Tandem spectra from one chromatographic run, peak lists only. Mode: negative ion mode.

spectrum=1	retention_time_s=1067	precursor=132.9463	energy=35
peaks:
59.0136=100% | 64.8430=17% | 75.5972=20% | 75.6392=20% | 98.3093=17% |
115.0034=19% | 116.7638=20%
END

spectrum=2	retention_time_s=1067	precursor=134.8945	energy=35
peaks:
59.0134=44% | 60.0357=38% | 62.0731=33% | 71.0306=29% | 95.9346=32% |
99.9252=58% | 113.1148=33% | 134.8941=100%
END

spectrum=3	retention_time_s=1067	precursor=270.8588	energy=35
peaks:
59.0134=100% | 98.9492=65% | 135.0093=59% | 149.9759=68% | 150.0193=67% |
158.0112=67% | 160.1406=62% | 180.9900=67% | 236.9407=63%
END

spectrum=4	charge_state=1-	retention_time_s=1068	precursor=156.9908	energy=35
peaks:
59.0135=100%
END

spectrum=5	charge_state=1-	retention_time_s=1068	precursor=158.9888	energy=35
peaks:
55.9070=1% | 59.0135=100% | 60.0167=4% | 61.0176=5% | 61.9049=2% |
68.0036=2% | 76.0886=2% | 105.9606=2% | 118.8916=2% | 146.1546=2%
END

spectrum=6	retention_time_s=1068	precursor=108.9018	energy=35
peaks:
74.9537=97% | 75.9413=79% | 79.0329=78% | 89.0351=100% | 92.1282=89%
END

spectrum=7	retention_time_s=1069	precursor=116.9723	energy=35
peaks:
51.0393=28% | 59.0134=100% | 73.0291=29% | 75.0082=30% | 93.9433=29% |
113.8740=31%
END

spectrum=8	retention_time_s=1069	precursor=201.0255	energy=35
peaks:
59.0135=100% | 68.0619=14% | 111.9326=13% | 116.8663=12%
END

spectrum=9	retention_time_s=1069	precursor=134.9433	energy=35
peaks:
59.0133=100% | 82.0463=42% | 99.9253=50% | 107.0358=54%
END

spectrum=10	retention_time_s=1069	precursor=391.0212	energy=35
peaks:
53.0103=21% | 59.0135=100% | 59.9251=20% | 102.9164=17% | 109.0787=17% |
127.8556=17% | 150.0211=20% | 189.8168=19% | 247.0923=18%
END

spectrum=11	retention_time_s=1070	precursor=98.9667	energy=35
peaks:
52.6988=37% | 59.0133=100% | 60.9926=84% | 67.1999=49% | 87.1697=44% |
89.9879=47%
END

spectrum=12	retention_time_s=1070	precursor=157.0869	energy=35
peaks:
59.0135=100%
END

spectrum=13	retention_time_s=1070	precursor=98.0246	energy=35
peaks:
54.5159=86% | 54.8518=75% | 63.4870=78% | 64.7850=82% | 74.0673=69% |
75.5510=79% | 78.6680=100%
END

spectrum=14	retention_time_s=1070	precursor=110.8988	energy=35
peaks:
60.3473=77% | 78.3915=96% | 81.1064=100% | 85.4386=88% | 91.1195=83% |
104.6728=92%
END

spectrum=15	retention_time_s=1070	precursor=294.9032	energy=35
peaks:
58.9037=10% | 59.0135=100% | 98.9558=9% | 123.1503=11% | 162.9112=11% |
259.1345=13% | 278.0183=12%
END

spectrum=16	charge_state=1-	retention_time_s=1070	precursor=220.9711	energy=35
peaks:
59.0133=100% | 67.9442=32% | 73.0288=34% | 86.9329=35% | 113.1542=34% |
148.0523=40% | 166.9831=55% | 205.1222=52%
END

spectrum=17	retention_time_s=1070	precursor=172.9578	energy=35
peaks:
50.0439=34% | 60.9261=36% | 78.1004=36% | 154.9469=100% | 161.1150=40%
END

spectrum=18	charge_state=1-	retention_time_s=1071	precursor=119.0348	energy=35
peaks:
59.0135=100%
END

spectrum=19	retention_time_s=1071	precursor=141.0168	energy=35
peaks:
59.0135=100%
END

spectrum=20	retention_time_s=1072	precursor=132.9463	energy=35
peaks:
59.0135=100% | 60.0190=14% | 71.0135=17% | 115.0030=22%
END

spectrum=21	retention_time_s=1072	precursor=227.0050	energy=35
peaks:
59.0135=100% | 113.8679=5% | 148.9722=7% | 166.9836=27%
END

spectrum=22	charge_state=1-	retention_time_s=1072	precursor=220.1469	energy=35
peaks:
56.9385=24% | 59.0134=44% | 75.0150=20% | 79.9704=19% | 90.0205=17% |
145.8940=21% | 148.0526=38% | 166.9831=26% | 205.1229=50% | 220.1467=100%
END

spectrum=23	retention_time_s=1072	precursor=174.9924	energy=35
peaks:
59.0135=100% | 63.2747=20% | 65.6582=18% | 66.1907=21% | 70.7741=21% |
73.5492=17% | 82.4366=20% | 90.7802=17% | 96.6776=19% | 113.2429=22% |
131.2892=21% | 138.0220=19% | 139.4783=18% | 140.5277=19%
END

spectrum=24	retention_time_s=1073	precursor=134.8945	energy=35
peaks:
54.8996=33% | 59.0133=79% | 70.0202=32% | 92.0248=31% | 106.9158=33% |
134.8940=100%
END

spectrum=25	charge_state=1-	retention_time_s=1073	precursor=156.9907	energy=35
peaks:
59.0135=100%
END

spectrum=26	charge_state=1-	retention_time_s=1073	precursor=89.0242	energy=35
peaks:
52.7173=32% | 53.6756=32% | 62.6156=30% | 65.0232=32% | 89.0238=100%
END

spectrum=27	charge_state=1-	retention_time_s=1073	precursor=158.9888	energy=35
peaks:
59.0135=100% | 61.0176=5% | 65.0536=2% | 74.9788=2% | 99.1057=2% |
123.0427=2%
END

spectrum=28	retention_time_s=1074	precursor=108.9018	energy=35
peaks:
51.2549=100% | 52.4108=91% | 56.0314=80% | 57.8965=89% | 60.4539=90% |
65.2973=87% | 66.3341=91% | 67.3637=84% | 74.9643=93% | 89.5155=95%
END

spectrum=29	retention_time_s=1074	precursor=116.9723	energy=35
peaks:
59.0134=100% | 73.0290=30% | 99.9253=30% | 109.8984=24%
END

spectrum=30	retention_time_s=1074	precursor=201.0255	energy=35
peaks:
58.5760=13% | 59.0135=100% | 60.5441=14% | 80.9960=15% | 134.8180=13% |
143.4093=14%
END

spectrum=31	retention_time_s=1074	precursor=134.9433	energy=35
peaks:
59.0133=100% | 93.2311=74% | 108.9877=77% | 115.6536=76% | 119.5597=77% |
120.7969=94%
END

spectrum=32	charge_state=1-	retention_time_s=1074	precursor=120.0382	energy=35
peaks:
59.0135=100% | 60.0168=13%
END

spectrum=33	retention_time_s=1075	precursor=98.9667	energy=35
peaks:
56.1004=25% | 60.9927=100% | 61.8737=30% | 62.2751=26% | 65.0602=28% |
68.5996=26% | 69.8996=25% | 70.6922=22% | 71.4401=25% | 75.4026=24%
END

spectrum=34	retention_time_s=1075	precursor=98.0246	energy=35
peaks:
56.0872=76% | 72.0878=70% | 78.9584=100% | 84.8890=62%
END

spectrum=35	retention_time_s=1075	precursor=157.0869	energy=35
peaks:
59.0135=100%
END

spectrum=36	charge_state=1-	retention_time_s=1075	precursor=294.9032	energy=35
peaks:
59.0135=100% | 107.8937=12% | 225.8645=12% | 241.8022=11%
END

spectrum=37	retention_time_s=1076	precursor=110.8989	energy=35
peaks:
52.4161=90% | 57.8089=89% | 59.4086=85% | 66.1529=100% | 78.6293=98% |
93.2172=86% | 103.3203=85%
END

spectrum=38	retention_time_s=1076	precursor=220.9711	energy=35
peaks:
59.0134=100% | 78.9187=38% | 148.0521=50% | 166.9837=61% | 196.1241=38% |
205.1225=81% | 211.8009=37%
END

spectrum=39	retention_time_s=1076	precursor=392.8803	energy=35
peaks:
59.0134=100% | 167.9739=21% | 217.0187=22% | 222.8634=22% | 258.9624=22%
END

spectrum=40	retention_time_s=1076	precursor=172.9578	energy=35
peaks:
67.0466=39% | 117.1205=35% | 154.9469=100% | 159.0784=34%
END

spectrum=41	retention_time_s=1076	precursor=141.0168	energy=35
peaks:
59.0135=100% | 78.9185=2% | 136.1523=1%
END

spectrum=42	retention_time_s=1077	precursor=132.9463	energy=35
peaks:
53.7591=14% | 59.0135=100% | 78.5543=16% | 87.2347=13% | 100.9637=13% |
106.9455=13%
END

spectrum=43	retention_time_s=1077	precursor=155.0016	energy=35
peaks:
59.0135=100% | 76.9696=2%
END

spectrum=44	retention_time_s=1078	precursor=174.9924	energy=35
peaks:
50.3510=21% | 55.5380=24% | 59.0133=100% | 69.2368=25% | 69.6559=27% |
93.5221=24% | 118.2521=27% | 141.4217=28% | 148.4274=24% | 151.7907=26% |
162.1597=27% | 167.4538=25%
END

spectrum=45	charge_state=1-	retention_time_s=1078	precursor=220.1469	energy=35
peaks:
59.0134=29% | 122.0806=19% | 128.8357=20% | 166.9832=27% | 176.8530=19% |
188.7916=25% | 205.1225=49% | 220.1468=100%
END

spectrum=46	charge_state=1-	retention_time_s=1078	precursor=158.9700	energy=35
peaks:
59.0135=100% | 60.0168=5% | 60.9928=2% | 61.0176=5% | 83.0769=2% |
100.0317=2% | 100.1333=2% | 153.9446=2%
END

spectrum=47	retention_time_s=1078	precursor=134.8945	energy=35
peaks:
59.0134=54% | 64.9268=31% | 107.0360=40% | 117.1185=29% | 134.8940=100%
END

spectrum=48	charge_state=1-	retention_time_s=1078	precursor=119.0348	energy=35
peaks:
59.0135=100%
END

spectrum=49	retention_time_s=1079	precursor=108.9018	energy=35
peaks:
51.5001=80% | 55.6319=83% | 57.9654=88% | 64.1380=87% | 65.5672=89% |
66.0365=83% | 70.9509=100% | 73.1133=80% | 76.1721=80% | 76.8296=89% |
81.1195=94% | 89.4534=76%
END

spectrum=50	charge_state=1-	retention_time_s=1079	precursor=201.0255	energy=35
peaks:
59.0135=100% | 61.8928=12% | 69.8806=13% | 70.9992=12% | 85.0896=13%
END

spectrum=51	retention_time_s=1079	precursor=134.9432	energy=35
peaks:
57.0717=46% | 59.0133=100% | 99.9252=60% | 107.0353=54% | 118.9830=49%
END

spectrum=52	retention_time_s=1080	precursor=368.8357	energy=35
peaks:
59.0134=70% | 62.8835=60% | 91.9019=70% | 112.0303=82% | 116.9716=98% |
121.8421=89% | 149.9829=100% | 149.9891=92% | 150.0080=88% | 246.1648=68%
END

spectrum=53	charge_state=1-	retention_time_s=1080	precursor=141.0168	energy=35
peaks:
59.0135=100% | 78.7123=1% | 78.9184=1% | 83.7846=1% | 94.6349=1%
END

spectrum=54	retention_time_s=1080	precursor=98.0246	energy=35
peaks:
55.9117=90% | 69.0754=100% | 74.8955=99% | 84.3917=93%
END

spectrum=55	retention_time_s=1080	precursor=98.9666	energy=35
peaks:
60.9926=100% | 80.6441=29%
END

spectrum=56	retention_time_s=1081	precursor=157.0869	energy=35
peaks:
59.0135=100%
END

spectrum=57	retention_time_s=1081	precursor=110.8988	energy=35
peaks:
51.4139=83% | 51.5467=100% | 53.4495=87% | 54.4774=80% | 57.9693=88% |
73.6189=90% | 103.7258=86%
END

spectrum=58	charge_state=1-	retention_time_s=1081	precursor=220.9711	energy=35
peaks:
57.0106=42% | 59.0134=100% | 85.9509=50% | 109.0459=43% | 193.0448=43% |
205.1230=57%
END

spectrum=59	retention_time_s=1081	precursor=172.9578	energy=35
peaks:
54.1431=49% | 62.6004=56% | 63.2314=44% | 68.2375=57% | 69.2313=53% |
88.9167=56% | 95.7623=47% | 101.3800=45% | 104.2831=44% | 105.4190=46% |
126.8745=45% | 131.5265=52% | 154.9470=100%
END

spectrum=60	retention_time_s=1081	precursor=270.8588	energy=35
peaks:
59.0134=72% | 74.9445=63% | 120.8327=58% | 140.0106=60% | 149.9818=83% |
149.9881=100% | 150.0005=74% | 150.1611=51%
END

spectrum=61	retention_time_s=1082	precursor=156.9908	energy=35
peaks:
59.0135=100%
END

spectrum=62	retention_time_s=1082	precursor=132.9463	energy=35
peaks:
59.0135=100% | 66.5696=17% | 69.2013=16% | 71.0135=24% | 99.1600=18% |
101.1598=20% | 108.8834=16% | 111.5742=18% | 116.4428=20% | 127.7043=17%
END

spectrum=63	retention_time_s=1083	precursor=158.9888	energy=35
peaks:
53.9495=2% | 59.0135=100% | 60.0169=2% | 61.0177=4% | 93.8808=2% |
120.1556=2% | 133.8638=2%
END

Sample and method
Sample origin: Vibrio cholerae
MS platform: Thermo Fusion Orbitrap
Method: hilic neg
Material: bacterial cells
Strain: N16961 background
Dataset: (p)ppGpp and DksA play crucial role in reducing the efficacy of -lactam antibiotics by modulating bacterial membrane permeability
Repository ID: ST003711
